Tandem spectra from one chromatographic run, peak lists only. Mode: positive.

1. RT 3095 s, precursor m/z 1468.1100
732.6393|24.16
733.6016|74.56
734.6201|100.00
735.6057|70.17
736.6000|29.27
746.6232|3.85
747.6100|9.38
748.5956|13.16
749.6670|10.21
750.7168|3.51
819.6857|2.15
916.6198|2.13
917.6959|5.99
918.7057|5.69
919.7305|2.06
1409.2161|7.05

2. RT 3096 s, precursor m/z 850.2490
104.1079|3.09
125.0003|3.63
139.9547|2.48
152.9480|2.11
184.0734|100.00
185.0771|9.73
222.0157|3.11
256.2890|2.12
266.2879|2.15
300.0146|17.68
301.0172|7.53
302.0096|67.48
308.8454|2.01
323.2535|2.43
391.8604|2.76
419.2503|3.26
476.3133|31.98
477.3162|5.02
478.3281|20.61
479.3316|4.13
549.4833|3.48
669.9590|2.36
741.8168|2.30
751.3181|2.25
818.7464|2.22

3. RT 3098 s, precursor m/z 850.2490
184.0182|12.82
267.0108|6.86
281.0914|19.51
300.0859|16.04
302.0681|26.42
341.0714|16.72
355.1496|64.55
371.1981|22.30
429.2278|17.91
445.2292|30.10
476.4698|51.95
477.4445|10.74
478.4223|53.42
479.4230|25.98
480.4323|9.44
503.1750|23.90
519.2480|10.17
532.3984|8.96
533.5325|9.31
534.3408|43.60
535.3788|6.67
536.3918|7.78
549.6094|6.52
577.3147|16.91
593.4349|6.51
594.3536|6.07
651.6434|14.82
665.7191|14.15
733.2823|6.51
789.6776|8.61
790.6558|33.81
792.6802|7.41
814.1227|13.76
815.3235|100.00
831.8685|13.43
832.7163|22.62

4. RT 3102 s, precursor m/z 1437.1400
704.7211|3.43
705.5980|67.48
719.7179|4.07
732.5686|100.00
733.6688|5.51
734.6544|2.08
746.5864|8.58
835.7461|2.40
915.6359|99.66
916.7294|5.08
917.7302|3.57

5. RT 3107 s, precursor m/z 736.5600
124.9997|3.67
184.0733|100.00
185.0770|32.84
186.0777|35.45
187.0813|7.44

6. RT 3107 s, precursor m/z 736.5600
183.9932|100.00
184.9919|43.80
185.9742|41.67
187.0053|11.57
188.0370|2.26
677.5271|3.28
718.5492|4.17

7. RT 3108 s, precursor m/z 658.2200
163.0603|5.60
184.0731|3.48
223.0636|2.45
237.0793|100.00
238.0798|26.88
239.0759|39.67
311.0981|3.34
313.0971|2.24

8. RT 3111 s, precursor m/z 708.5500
125.0000|2.66
184.0734|100.00
185.0771|25.88
186.0778|12.63

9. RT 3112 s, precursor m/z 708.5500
184.0380|100.00
185.0016|37.35
186.0137|17.54
690.5121|2.91

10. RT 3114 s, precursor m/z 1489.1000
706.6095|8.70
707.6713|12.20
708.6353|7.28
721.6375|2.18
732.6224|96.14
733.7808|3.13
746.7018|15.72
756.6281|3.34
757.6571|4.03
758.6444|100.00
759.4236|3.80
772.6305|16.65
782.6578|9.47
783.6596|15.41
784.6636|10.27
797.6417|2.37
915.7705|6.10
941.6764|5.64
967.7921|2.36
1431.1234|7.81

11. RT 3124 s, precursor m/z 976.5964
428.3269|11.49
478.4247|24.78
482.4091|15.20
492.2678|11.35
528.5276|8.90
585.7932|8.02
616.6626|13.04
634.6057|18.12
649.6293|20.09
656.6714|10.03
677.4681|14.27
690.3005|15.19
712.5011|19.18
716.8956|7.73
726.3711|13.71
733.9050|18.68
742.8876|9.78
778.5258|9.80
792.9076|15.41
793.5795|21.26
832.8580|14.56
835.1589|10.38
841.9431|13.48
853.8396|22.56
873.9304|9.33
876.7439|11.70
892.6979|18.41
896.7805|9.38
914.4631|23.63
917.6493|31.18
922.8853|23.68
938.6290|9.58
944.4324|12.88
958.7323|100.00
959.4927|45.61
967.2469|30.44

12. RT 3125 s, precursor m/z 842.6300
184.0152|5.56
655.7347|8.36
656.6466|14.29
657.6780|100.00
658.7370|2.24
659.6241|2.18
701.5934|3.92
782.7788|5.60
783.6516|17.31
784.6759|93.46
824.6553|21.61
825.6420|4.55

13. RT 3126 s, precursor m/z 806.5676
184.0308|100.00
621.5546|2.23
622.5505|13.15
623.5895|4.83
745.6094|7.12
746.5442|86.47
747.5251|39.43

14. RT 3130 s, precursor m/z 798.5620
184.0292|82.67
385.3062|3.75
414.3217|15.48
478.3662|6.66
496.3828|3.45
542.3895|2.32
613.6088|5.70
614.6508|4.60
615.6522|5.27
627.7463|2.40
657.6504|2.65
738.5569|17.18
739.5822|21.55
740.6985|2.57
780.6307|100.00
781.7449|3.51

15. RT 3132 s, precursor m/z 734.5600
184.0213|100.00
185.0405|27.15
186.0122|11.46

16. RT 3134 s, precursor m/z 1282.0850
468.4024|5.51
494.3353|12.88
592.3487|27.59
601.1754|37.38
650.8779|22.51
673.1793|22.05
675.4011|13.61
684.9517|13.42
701.2845|38.35
715.7759|29.98
732.7040|16.87
733.6903|40.92
754.6703|14.49
772.9894|37.74
780.7366|6.46
801.1592|22.35
805.5232|8.33
835.7716|9.93
891.9071|9.73
990.8079|11.13
1039.7990|16.97
1042.7106|21.61
1141.4625|12.07
1208.2229|26.15
1222.1694|11.99
1223.1630|16.56
1226.6855|4.45
1236.1598|20.72
1251.0702|6.30
1264.3331|54.15
1265.1091|100.00

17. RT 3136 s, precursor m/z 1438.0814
706.5796|87.84
707.6161|88.72
708.5754|3.18
720.5142|14.89
721.7056|10.17
732.6207|100.00
733.6375|92.53
734.6322|4.40
746.6848|9.61
747.6610|11.76
889.7267|5.55
890.8008|7.42
915.7280|9.41
916.7205|15.76
917.6824|4.63
1380.2941|11.04

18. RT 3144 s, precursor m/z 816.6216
184.1534|4.11
630.6416|4.08
631.6337|32.57
674.9985|2.90
675.6257|100.00
676.6274|2.78
756.9496|2.51
757.6188|3.45
758.6582|57.18
798.6406|10.57

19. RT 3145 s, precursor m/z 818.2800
184.0532|6.90
267.0302|4.10
281.0345|37.21
297.1194|2.19
298.9453|2.33
341.0316|8.91
355.0932|22.56
371.0708|25.49
429.0825|57.28
445.0793|30.62
503.1176|100.00
519.1351|12.60
632.7930|3.86
633.7488|4.36
649.6492|6.41
675.8649|2.43
676.6207|43.09
677.6617|17.75
725.3977|2.23
739.9077|2.80
741.1902|54.54
746.6681|2.38
755.2008|24.41
758.5630|5.14
759.5879|5.70
782.7183|2.15
799.8180|9.30
800.7006|6.91

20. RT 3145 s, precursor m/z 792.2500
184.0498|7.23
431.1280|3.62
503.1392|3.16
505.1533|6.69
606.7250|2.53
649.6324|10.07
650.5862|100.00
651.5714|58.89
742.4659|2.52
743.2299|10.19
757.2302|4.09
773.6377|3.72

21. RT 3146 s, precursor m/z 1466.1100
706.5155|3.33
707.5608|4.44
732.6252|57.52
733.5897|100.00
734.5907|60.06
746.6664|9.41
747.6919|14.00
748.6537|7.65
758.6519|3.14
759.6066|4.83
760.6699|3.35
915.7671|2.03
916.7354|6.12
917.7551|5.46
1407.2159|8.37

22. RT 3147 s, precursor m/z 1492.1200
732.6184|60.84
733.6360|93.36
734.6204|52.98
746.6259|7.03
747.6285|13.51
748.6959|6.27
758.6169|56.45
759.6344|100.00
760.6108|61.28
772.6669|7.65
773.6522|15.10
774.6482|9.56
916.7467|5.51
917.6735|5.08
942.7289|6.84
943.7953|5.16
1433.1869|9.64

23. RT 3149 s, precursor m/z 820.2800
184.0757|12.46
237.2947|3.06
266.9784|7.71
281.0529|29.59
282.0992|16.08
283.0585|18.46
341.0674|5.97
343.0623|2.84
355.1035|14.59
356.1897|7.54
357.0835|20.75
371.1709|16.43
372.2239|5.95
373.1313|19.92
429.1436|19.60
430.1536|20.14
431.1899|35.64
445.1538|13.88
446.1543|9.39
447.1472|23.11
503.1705|34.35
504.2391|31.47
505.1508|74.61
519.2603|2.94
520.2098|8.84
521.1329|17.40
634.7076|3.96
678.5776|3.14
679.6179|2.73
727.2067|5.87
743.0913|100.00
757.3370|28.61
760.2164|2.87
761.4967|50.29
801.6212|4.78
802.4888|4.66

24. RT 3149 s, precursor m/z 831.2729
124.9998|2.39
146.9818|62.21
184.0732|100.00
185.0766|5.51
339.2888|4.59
489.2362|3.05
625.5173|11.43
626.5221|7.58
647.4996|84.77
648.5042|38.23
771.4927|9.51
772.4944|4.23

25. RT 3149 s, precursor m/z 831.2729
184.0184|4.87
478.4097|2.08
647.5720|16.09
648.5741|8.88
770.7791|4.55
771.6018|100.00
772.6208|50.83
812.6003|6.38
813.6173|3.36

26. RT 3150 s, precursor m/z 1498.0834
556.4962|7.61
680.7615|7.40
689.7784|10.97
707.1023|14.06
716.8138|11.03
720.7533|8.63
722.6864|9.47
728.6915|11.49
730.5908|12.56
732.8882|37.26
733.7450|19.49
734.6064|24.24
740.6145|22.52
746.6102|8.37
748.7837|16.52
749.7035|33.20
758.9172|23.05
762.6151|8.28
765.8407|7.27
766.6633|100.00
780.7396|21.50
790.7374|18.31
814.0691|8.03
839.6893|9.99
888.6996|14.81
933.8752|11.96
949.7253|8.76
1118.8768|13.40
1131.5029|15.47
1132.8398|19.10
1171.2455|10.42
1375.6324|16.88
1393.3555|7.12
1439.4735|8.14
1452.1663|19.25
1480.2745|15.67

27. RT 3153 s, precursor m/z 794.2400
184.0297|13.68
281.0346|8.20
282.0372|5.65
283.0554|10.68
356.1618|3.59
357.1038|10.77
371.1712|4.90
373.1477|9.99
374.1821|3.99
375.1784|4.06
429.1204|4.66
430.1742|6.20
431.1107|15.36
432.1739|9.27
433.1069|12.37
445.1357|4.71
447.1503|10.75
448.2098|5.10
449.2434|6.46
503.1464|3.61
504.2172|7.21
505.1550|30.64
506.2380|24.00
507.1424|32.13
521.2720|5.04
522.3061|4.16
523.2506|5.34
650.6798|7.28
651.5975|7.78
652.6003|28.22
653.6226|12.70
729.2644|4.45
743.9677|9.22
745.1586|100.00
759.3270|39.31
776.6478|3.59

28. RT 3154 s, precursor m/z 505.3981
123.1135|2.73
151.0856|2.54
184.0970|7.95
220.9949|19.51
223.1602|10.44
239.2648|6.80
277.2077|3.38
281.0148|83.35
282.0681|44.26
282.9967|100.00
284.0096|12.73
300.0573|2.75
301.2212|3.39
341.1995|3.84
342.1063|7.97
343.0256|14.90
399.6904|3.03
401.0775|3.72
415.0733|7.52
416.1901|8.06
417.0390|59.81
418.1439|12.12
444.2560|3.03
445.3607|5.61
446.3047|9.52
447.4214|10.11
459.4067|7.92
460.3091|37.11
466.4353|2.97
469.3742|8.23
473.0735|2.87
485.8394|4.41
487.3816|42.65
488.3856|20.54
489.1467|21.25
496.7125|5.70

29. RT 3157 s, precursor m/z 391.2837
71.0922|10.93
113.0607|34.42
148.9457|100.00
166.9863|19.62
261.0401|21.44
279.1121|95.02
373.2421|9.01

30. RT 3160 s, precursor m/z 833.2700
184.0385|100.00
184.9774|9.44
355.1533|5.59
356.2144|3.83
550.4424|2.10
647.7438|3.36
648.6328|6.16
649.5420|6.80
650.7693|2.11
746.8068|2.10
772.6714|11.54
773.5919|73.29
774.5588|13.89
814.7161|4.01
815.7445|7.81

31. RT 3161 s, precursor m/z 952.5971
336.3553|6.93
353.1216|9.50
355.1143|9.67
453.4449|8.77
491.4464|6.45
510.3329|6.07
535.6398|11.03
537.2892|10.49
548.4312|10.94
550.4532|9.65
622.6954|6.48
641.5889|7.71
659.5266|6.01
667.4282|5.61
691.9666|9.69
695.4451|8.59
702.4308|9.99
710.7439|5.78
712.3434|11.17
758.7101|5.53
790.5328|8.41
793.6456|9.01
794.7766|7.43
801.4305|10.19
806.6919|14.67
808.6215|10.27
823.4631|12.25
824.7581|8.06
867.5490|5.68
876.4935|6.00
893.6775|100.00
916.6230|7.10
918.8253|8.90
920.7158|6.58
934.7277|23.13
943.6378|17.93

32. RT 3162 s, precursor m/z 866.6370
184.0404|6.01
527.5167|2.69
605.7745|2.58
610.5756|2.74
620.4646|2.63
622.5258|2.95
626.5389|2.84
648.7808|2.58
650.5419|6.89
665.6877|2.73
673.7605|2.62
678.2382|4.71
679.6566|5.34
681.6533|100.00
682.5701|3.39
683.5482|9.27
706.6414|3.85
725.6714|3.60
727.6879|2.50
748.5184|4.67
750.5723|3.30
760.2180|2.96
778.4497|4.06
781.6599|20.10
784.6442|10.54
790.6451|3.57
803.5309|3.01
806.5776|8.67
807.6278|18.52
808.6970|39.18
809.8167|2.71
820.8728|3.54
822.6173|3.91
830.7874|2.91
848.7491|26.20
849.7310|3.93

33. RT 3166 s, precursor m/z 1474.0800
478.4569|21.55
559.6604|8.15
636.5991|8.39
664.2206|23.19
692.4166|16.56
695.7885|25.68
700.8281|21.57
701.5422|8.59
706.6108|11.52
716.6879|75.15
723.6388|10.96
734.5248|17.93
742.5039|100.00
746.5568|20.68
754.6508|61.62
758.6775|39.06
759.5939|25.54
772.6329|32.57
782.6334|24.93
784.5702|41.53
791.5883|8.47
808.6283|14.60
814.5371|18.36
824.8638|41.26
843.7637|14.94
860.7720|20.83
895.5529|17.91
940.3516|11.65
1015.8514|11.52
1212.0137|19.10
1285.3070|17.02
1350.3524|13.66
1396.9812|11.32
1415.1658|33.15
1455.7875|18.03
1464.3319|18.31

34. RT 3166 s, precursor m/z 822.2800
184.0131|79.69
281.0931|6.41
357.1187|9.65
371.1913|7.50
431.1804|13.28
432.1880|11.58
433.1516|10.49
447.1691|6.70
478.5047|18.42
505.2492|23.97
506.1893|13.88
507.1532|17.24
605.7144|27.17
606.9656|7.59
637.6391|21.92
638.5956|10.86
639.4763|10.65
648.4885|6.17
664.4830|11.54
676.6282|7.00
679.5106|7.89
681.6715|12.73
692.5607|9.42
699.7668|8.47
744.5098|14.28
745.2869|30.86
759.1711|21.45
761.6193|9.83
762.5590|100.00
763.5741|75.54
764.5820|8.19
786.7131|9.42
790.7782|6.10
803.8248|32.67
804.6437|75.93
805.5776|10.48

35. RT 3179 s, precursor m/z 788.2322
95.0857|2.72
120.9663|26.37
145.9983|2.62
164.0084|45.87
184.0734|52.29
185.0771|3.08
186.0774|2.09
339.2896|8.87
355.0700|3.07
463.2215|5.06
603.5337|13.04
625.5187|22.64
647.5009|100.00
665.5098|2.86
745.4775|9.30

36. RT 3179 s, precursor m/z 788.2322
184.0156|7.03
355.0771|6.21
371.1169|8.74
429.2123|2.95
445.1719|4.24
603.5986|27.17
646.5746|3.71
647.5767|100.00
648.3905|4.01
665.6031|7.44
728.5873|4.07
729.5786|3.62
744.5580|4.74
745.5731|94.87
746.4504|2.57
770.5900|6.20

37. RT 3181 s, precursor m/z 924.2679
267.0181|2.29
281.9091|2.23
300.0363|2.52
341.1187|5.70
355.1211|26.83
371.1326|17.20
429.1297|29.39
445.2361|9.44
503.2220|4.08
519.1185|3.89
526.4520|5.53
651.1614|4.56
667.1851|3.52
780.8245|2.30
864.6962|8.74
872.6678|2.10
880.8915|2.47
887.7983|5.89
889.1406|100.00
906.9685|2.33

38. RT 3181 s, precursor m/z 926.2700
267.1057|2.13
281.1447|3.98
282.0840|2.50
297.1670|2.86
341.1046|3.04
343.1354|2.53
355.1144|15.53
356.2365|3.50
357.0861|7.15
371.0857|5.96
372.1982|2.10
373.1960|5.69
429.1942|16.24
430.2891|10.47
431.1434|16.61
445.3351|6.09
503.3026|3.53
504.3118|4.85
505.1340|4.78
519.2500|5.86
521.4109|2.54
597.7532|2.07
610.2285|2.08
652.6896|2.02
757.6553|2.03
780.7250|4.67
889.7930|2.98
891.1782|100.00
891.9916|4.13

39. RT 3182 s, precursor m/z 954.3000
207.0265|10.08
221.0156|4.45
266.9781|4.75
280.9638|18.74
281.9702|18.80
299.1082|7.90
325.0610|2.42
341.1252|8.92
342.1491|33.28
343.0555|2.39
355.0425|47.58
356.1186|24.83
357.0840|26.07
361.0602|3.59
371.0980|37.67
372.3170|11.63
373.1396|32.93
373.7590|9.36
415.0701|8.56
428.1462|4.96
429.2124|100.00
430.1486|32.84
431.1162|75.20
446.3643|10.42
447.1367|11.74
505.2263|3.13
577.1106|2.15
578.8140|2.74
593.2911|4.53
649.5144|2.51
653.2206|4.73
891.0790|52.10
908.7755|6.99

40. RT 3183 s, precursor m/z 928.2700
209.1992|2.89
231.0157|2.31
233.2672|4.05
281.0194|5.08
325.9618|3.64
328.1741|2.63
344.2164|2.46
355.2092|5.51
356.2081|15.84
357.2111|3.41
358.8411|3.86
430.2236|17.76
431.2146|14.47
432.1611|4.26
433.2204|11.18
446.2221|8.89
447.2887|6.11
449.3895|2.74
505.2098|3.23
522.3889|5.54
576.0544|2.16
768.5741|2.61
891.4879|2.64
893.1537|100.00
894.1299|3.04
910.7324|4.11
911.5607|4.61

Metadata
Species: Mus musculus
MS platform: LTQ Orbitrap Velos
Run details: material: lung; time: 4 days; method: lipidomics LC-MS/MS positive mode, LTQ Orbitrap Velos
Dataset: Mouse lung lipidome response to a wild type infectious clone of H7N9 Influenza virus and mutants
